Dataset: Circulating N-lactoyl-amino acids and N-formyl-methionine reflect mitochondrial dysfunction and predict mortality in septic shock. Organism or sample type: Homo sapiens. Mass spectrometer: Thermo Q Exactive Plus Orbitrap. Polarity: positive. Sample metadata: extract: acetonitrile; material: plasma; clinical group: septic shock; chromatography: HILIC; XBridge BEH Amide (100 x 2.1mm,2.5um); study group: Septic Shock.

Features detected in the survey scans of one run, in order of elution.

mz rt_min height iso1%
210.074 4.49 1.0e5 -
184.058 4.51 3.4e5 -
211.069 4.51 2.3e5 -
74.071 4.51 1.9e5 -
126.055 4.51 1.8e5 -
236.131 4.51 1.3e5 -
374.150 4.53 9.1e5 21
260.053 4.53 8.2e5 8
140.047 4.53 7.9e5 -
222.097 4.53 7.7e5 11
93.045 4.53 7.0e5 -
165.076 4.53 5.2e5 -
182.102 4.53 4.1e5 -
335.112 4.53 3.7e5 -
230.139 4.53 3.2e5 -
588.138 4.53 3.1e5 28
95.060 4.53 2.9e5 -
72.081 4.53 2.8e5 -
184.037 4.53 2.1e5 -
357.188 4.53 1.8e5 -
465.169 4.53 1.8e5 -
127.086 4.53 1.7e5 -
97.040 4.53 1.6e5 -
281.111 4.53 1.6e5 -
404.133 4.53 1.4e5 -
87.057 4.53 1.4e5 -
190.045 4.53 1.3e5 -
119.070 4.53 1.2e5 -
147.065 4.53 1.1e5 -
99.067 4.53 8.4e4 -
241.118 4.53 8.0e4 -
132.066 4.55 1.3e6 -
262.038 4.55 1.1e6 12
102.055 4.55 1.1e6 -
148.043 4.55 9.9e5 -
167.081 4.55 9.0e5 -
144.066 4.55 5.3e5 -
102.037 4.55 5.2e5 -
398.253 4.55 4.6e5 21
151.058 4.55 3.6e5 -
